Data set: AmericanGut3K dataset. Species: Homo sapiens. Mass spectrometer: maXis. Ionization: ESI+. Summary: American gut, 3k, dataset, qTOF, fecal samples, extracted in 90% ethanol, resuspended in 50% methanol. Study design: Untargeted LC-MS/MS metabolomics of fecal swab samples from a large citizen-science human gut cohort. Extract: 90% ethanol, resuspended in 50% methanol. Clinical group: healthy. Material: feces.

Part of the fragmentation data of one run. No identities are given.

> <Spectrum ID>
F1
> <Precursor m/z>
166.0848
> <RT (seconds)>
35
80.9915	5
84.9583	22
102.9676	3
107.0437	3
119.0738	4
120.0396	5
120.0791	100
121.0816	3
124.0814	4
125.9830	3
131.0458	3
142.9679	3
143.9970	5
147.1145	4
149.0596	7
166.0832	61
//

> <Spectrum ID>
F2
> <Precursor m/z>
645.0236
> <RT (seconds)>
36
180.9668	18
183.2108	19
298.9779	23
301.0877	26
326.9326	26
327.0591	24
361.8996	20
372.9309	23
373.0242	23
379.0159	22
387.2364	17
430.9699	19
445.0168	17
481.4155	27
544.1844	36
549.4315	27
567.4077	23
596.8802	19
602.0129	16
623.4766	16
645.0142	100
//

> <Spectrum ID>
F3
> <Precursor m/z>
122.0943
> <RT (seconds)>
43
121.0840	28
121.9636	6
122.0950	100
//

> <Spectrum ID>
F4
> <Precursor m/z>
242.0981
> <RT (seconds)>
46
84.0769	9
113.9623	8
123.1171	9
162.0618	10
197.1327	9
207.0264	10
214.9256	6
224.0879	8
242.0965	100
//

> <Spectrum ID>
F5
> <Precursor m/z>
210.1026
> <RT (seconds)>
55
77.0488	9
87.0419	23
89.0578	34
90.1191	4
103.0377	95
103.0693	6
104.0407	5
104.0782	6
118.9455	6
121.0559	5
133.0859	11
148.0789	11
161.0207	6
163.0959	100
164.0947	6
174.1107	9
191.0888	9
195.1217	12
198.9554	6
210.1031	10
//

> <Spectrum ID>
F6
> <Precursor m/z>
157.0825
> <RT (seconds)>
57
97.0053	6
97.0596	10
106.9898	6
111.0771	9
114.9657	6
116.9748	12
124.9991	33
140.9927	7
141.9538	6
157.0800	100
//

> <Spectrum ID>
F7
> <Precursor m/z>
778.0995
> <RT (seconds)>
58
157.0829	100
309.0295	6
322.9150	5
341.2337	7
359.9442	5
407.4625	6
440.9371	7
445.9723	6
448.9003	5
474.7687	7
530.9806	10
570.8879	7
571.9940	11
584.7329	4
587.0712	6
603.9764	5
617.8741	8
622.0287	29
635.7584	5
646.9497	7
659.8394	6
659.9684	4
695.8778	7
714.9879	5
729.9213	6
731.9072	7
746.0778	4
756.9688	6
//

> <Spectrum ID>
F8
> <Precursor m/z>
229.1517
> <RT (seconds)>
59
83.0842	36
97.9900	43
99.0391	36
145.9207	36
163.0971	39
163.9411	100
173.0750	21
181.9496	44
186.9283	33
186.9550	73
186.9982	56
200.9993	37
201.9872	33
204.9702	33
216.0142	44
225.0661	45
227.0799	39
//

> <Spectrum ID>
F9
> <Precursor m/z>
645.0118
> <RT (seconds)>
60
241.0188	34
267.0613	17
386.9868	16
420.1765	20
449.9215	16
463.1386	20
464.4971	22
476.7316	16
481.9008	28
520.8521	14
558.9954	19
577.0720	28
645.0158	100
//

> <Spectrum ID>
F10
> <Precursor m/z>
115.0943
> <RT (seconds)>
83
80.0550	100
115.0951	81
//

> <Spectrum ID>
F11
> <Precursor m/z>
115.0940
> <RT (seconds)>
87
78.9499	23
79.0535	35
86.9898	14
90.9493	13
115.0942	100
//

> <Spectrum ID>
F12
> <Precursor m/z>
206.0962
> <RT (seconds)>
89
91.0517	3
101.0956	2
118.0662	12
131.9764	4
132.0776	5
133.0840	4
142.0626	2
143.0675	2
144.0788	14
145.0822	3
146.0600	15
147.0639	3
149.1301	4
150.1462	3
159.0880	8
160.0748	3
163.9775	3
164.9633	3
182.9856	2
188.0690	100
189.0754	5
//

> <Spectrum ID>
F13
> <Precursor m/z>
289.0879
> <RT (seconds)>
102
90.9736	6
136.0378	6
179.0462	9
192.9982	7
207.0532	9
211.9441	5
217.0471	8
218.9328	8
250.0002	4
254.8839	4
261.9684	6
287.2292	4
289.0881	100
//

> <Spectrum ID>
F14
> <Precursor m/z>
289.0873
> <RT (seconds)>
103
86.0947	6
133.0822	7
175.1222	10
207.0456	7
230.0550	16
231.0760	14
245.0745	9
247.0305	8
263.0827	4
265.0285	6
273.1001	6
289.0876	100
//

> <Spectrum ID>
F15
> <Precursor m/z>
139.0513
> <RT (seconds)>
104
95.9761	11
102.9465	7
126.0408	24
139.0505	100
//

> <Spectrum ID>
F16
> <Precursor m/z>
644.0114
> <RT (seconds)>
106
131.9583	9
197.9236	5
212.9179	8
261.1391	8
266.9417	12
311.1504	8
318.8770	5
331.9566	7
333.3899	9
335.9771	8
390.1661	9
393.7430	7
403.2156	9
446.9046	6
454.9231	8
498.7487	7
499.0039	9
528.2361	7
531.0363	5
539.9462	8
546.0809	6
582.0212	6
599.1666	11
602.0142	12
603.0038	8
640.9936	31
644.0101	100
//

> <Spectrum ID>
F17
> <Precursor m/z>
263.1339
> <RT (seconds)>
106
261.1290	100
263.1344	32
//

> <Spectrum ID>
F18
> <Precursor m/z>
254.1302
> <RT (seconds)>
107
87.0427	4
89.0584	60
103.0370	35
104.0425	3
121.0833	16
125.1334	2
131.0699	16
133.0846	61
147.0654	3
177.1100	6
182.0537	2
189.0765	2
191.0916	4
207.1202	30
228.1016	2
239.1474	100
//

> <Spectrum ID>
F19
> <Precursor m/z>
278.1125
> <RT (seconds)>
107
158.8860	7
169.9355	5
181.0292	5
190.0493	9
197.9485	8
205.0785	6
211.0692	5
213.8814	6
217.1008	6
230.9652	4
231.9301	7
233.1287	6
233.8199	6
238.9208	8
245.1299	6
254.9436	6
255.9023	5
259.0915	7
275.1096	8
276.0422	8
276.0677	9
276.1146	100
276.1639	8
//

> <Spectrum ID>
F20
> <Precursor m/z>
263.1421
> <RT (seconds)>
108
261.1292	100
//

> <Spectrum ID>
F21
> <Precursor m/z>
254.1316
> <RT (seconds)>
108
87.0440	4
89.0581	42
103.0369	42
104.0386	2
107.0698	3
121.0846	13
131.0693	14
133.0850	54
147.0632	5
148.0555	2
151.0938	4
152.9378	2
163.0965	4
177.1133	9
195.1236	10
207.1222	31
208.1251	5
235.1142	9
237.1032	2
239.1485	100
//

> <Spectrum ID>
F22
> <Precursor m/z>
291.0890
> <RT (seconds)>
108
84.9577	12
90.0536	19
132.1004	17
138.0499	14
151.0248	17
177.0358	16
189.1246	22
203.0606	13
207.0482	32
221.0661	12
227.1963	16
230.9836	14
231.0910	17
245.9357	11
248.0669	18
249.0403	34
251.0801	13
265.1014	23
266.8830	12
272.8813	12
285.9379	14
289.0908	100
//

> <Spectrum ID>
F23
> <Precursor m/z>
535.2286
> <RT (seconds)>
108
79.0209	8
155.0768	6
206.0156	8
222.9872	5
249.0765	7
261.1263	23
277.1020	9
297.0908	100
298.0927	6
300.8877	6
301.8907	8
321.0322	7
334.8095	7
335.0239	8
358.9614	10
456.3750	9
469.3408	7
469.7270	6
475.0920	5
478.1243	6
482.1746	5
490.9450	11
516.1479	6
516.9732	6
520.1044	7
//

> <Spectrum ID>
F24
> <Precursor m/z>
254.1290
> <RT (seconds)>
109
85.0953	5
87.0427	15
89.0591	83
90.0640	8
103.0369	46
103.0753	4
104.0756	4
119.0673	4
121.0875	19
122.0901	3
131.0684	41
132.0705	4
133.0836	89
135.0947	6
139.0054	5
147.0631	14
151.1023	6
175.0889	5
176.0708	4
177.1105	7
178.1139	4
179.1212	4
182.9754	6
191.0988	5
194.8387	4
195.1206	7
207.0906	4
207.1219	39
208.1262	6
210.1089	3
235.1230	13
235.9060	5
236.1217	4
238.0990	4
239.1458	100
241.7658	4
//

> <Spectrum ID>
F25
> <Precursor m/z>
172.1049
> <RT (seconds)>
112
82.0641	7
110.0982	4
126.9612	7
130.0091	8
141.9558	4
153.9939	5
154.1208	11
160.0739	6
163.0953	7
172.1027	100
//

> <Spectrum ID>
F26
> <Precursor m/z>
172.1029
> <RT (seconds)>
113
84.9561	3
115.0616	2
117.0532	2
126.0902	2
131.0729	2
135.0599	3
137.1162	2
146.0610	3
148.9765	3
149.9390	3
150.9375	2
153.1266	2
154.0896	2
154.1289	3
159.0618	2
172.1042	100
//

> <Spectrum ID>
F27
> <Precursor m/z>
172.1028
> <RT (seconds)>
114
84.0836	3
84.9600	3
108.0809	2
111.0964	2
112.0715	3
126.0883	3
129.0193	2
130.0063	3
132.0013	1
135.0653	4
143.9724	3
147.9994	2
149.9403	6
155.1276	2
157.0792	2
159.0638	3
160.0733	6
163.1019	3
167.9489	2
172.1033	100
//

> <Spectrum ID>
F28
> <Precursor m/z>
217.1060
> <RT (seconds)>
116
130.0628	76
139.0306	68
154.9461	70
160.0329	59
167.0184	59
194.9428	100
210.9226	59
214.0434	89
//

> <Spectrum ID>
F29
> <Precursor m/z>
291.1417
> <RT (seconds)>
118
139.0762	6
140.0702	4
166.9549	4
189.1645	8
191.0542	6
193.1584	6
241.1034	5
259.1115	27
280.9244	6
283.1601	9
291.1405	100
//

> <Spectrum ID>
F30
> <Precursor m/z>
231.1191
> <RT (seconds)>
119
86.0953	5
105.0689	9
116.0710	6
120.0810	5
181.9309	11
184.9747	5
188.9847	6
231.1190	100
//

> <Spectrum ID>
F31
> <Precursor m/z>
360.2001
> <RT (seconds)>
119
102.0895	31
105.0345	11
123.1149	11
124.1207	14
132.0459	13
136.1119	10
154.1154	13
165.0656	11
192.9769	10
222.1738	18
231.0992	12
252.8691	8
279.1136	16
280.1373	12
281.1252	10
311.2866	13
312.1554	15
321.1628	8
331.9977	19
340.9687	11
358.2642	12
360.2015	100
//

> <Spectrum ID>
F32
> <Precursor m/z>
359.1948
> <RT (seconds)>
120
82.0587	5
85.0817	4
102.0897	12
158.0609	5
162.0518	4
165.1304	4
175.0393	4
185.0823	5
215.0848	6
215.1422	4
216.1204	5
217.1016	4
226.0072	4
238.0892	4
243.1312	4
250.9655	5
254.1003	5
257.9684	4
266.9910	5
269.1365	3
270.1541	5
279.1312	3
301.1581	4
313.8964	4
324.1795	4
328.1766	7
330.1840	4
335.8409	4
340.1837	5
343.1714	3
344.1641	4
352.0578	5
353.3972	3
357.1763	21
357.2754	4
359.1951	100
//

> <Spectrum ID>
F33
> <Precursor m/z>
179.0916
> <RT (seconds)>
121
80.9915	7
82.0622	7
85.0268	8
111.9669	8
114.9478	5
115.0530	7
117.0872	6
118.9187	5
139.9601	6
140.1020	6
151.0432	6
155.9756	8
158.0572	6
160.0835	10
162.9347	4
164.0597	9
175.0630	9
179.0929	100
//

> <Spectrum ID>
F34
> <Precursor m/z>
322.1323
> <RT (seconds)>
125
85.0812	9
125.0995	14
138.0157	8
141.0615	11
145.0849	9
157.9339	9
164.0685	9
172.1424	9
189.0441	10
205.0353	12
207.0608	15
236.8845	20
237.1107	14
250.9017	9
252.0397	13
254.8985	11
256.8931	9
262.1000	14
262.1266	9
263.0719	12
303.1325	18
319.1277	9
320.1376	100
322.1359	55
//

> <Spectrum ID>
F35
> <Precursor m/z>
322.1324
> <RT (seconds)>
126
85.0487	3
114.9521	3
119.0705	3
149.0611	3
181.0813	3
189.0709	3
193.0619	3
194.0973	2
250.0603	2
251.0733	2
262.1316	5
263.1393	2
265.1028	3
275.1540	2
277.0938	5
285.1071	3
291.0039	2
301.0580	2
303.1381	3
304.1394	5
319.1248	3
320.1389	100
322.1324	38
//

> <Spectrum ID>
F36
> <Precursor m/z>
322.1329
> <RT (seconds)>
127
130.1118	2
246.9216	2
261.1305	5
262.1333	13
263.1394	4
319.0249	3
319.1325	7
320.1385	100
322.1346	22
//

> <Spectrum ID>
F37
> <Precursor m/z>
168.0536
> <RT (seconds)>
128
74.9734	3
84.9611	4
104.0324	3
116.9601	4
125.9826	4
126.0437	20
127.0491	2
134.9692	3
135.0455	4
139.0533	5
140.0515	5
145.0186	4
148.0546	14
151.0332	4
151.9902	4
163.0113	3
164.0305	4
165.9095	4
168.0532	100
//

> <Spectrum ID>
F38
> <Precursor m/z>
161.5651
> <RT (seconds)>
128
86.9580	9
100.9911	14
114.9635	7
117.0365	11
124.0874	9
126.0427	80
133.0116	12
139.0514	100
139.0931	11
141.0467	10
145.0143	6
147.0434	12
148.0567	76
152.0591	6
//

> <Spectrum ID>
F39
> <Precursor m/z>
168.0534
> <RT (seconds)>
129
84.9578	2
102.9631	2
113.0338	2
117.0407	4
120.0246	4
123.0407	3
125.9829	2
126.0440	10
126.9400	1
129.8853	3
133.0173	2
133.0315	3
135.0488	2
137.0171	3
139.0522	8
140.9563	2
142.0370	3
145.0164	2
146.0391	2
148.0551	4
151.0120	2
155.0425	2
162.0030	4
163.0253	4
168.0526	100
//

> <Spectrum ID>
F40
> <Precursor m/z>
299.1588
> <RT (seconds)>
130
87.0419	4
89.0586	30
103.0377	12
104.0419	3
131.0671	4
133.0845	27
134.0875	3
175.0944	3
177.1113	11
191.0929	3
195.1249	3
239.1480	3
269.1579	2
283.1743	100
284.1771	7
297.1555	3
//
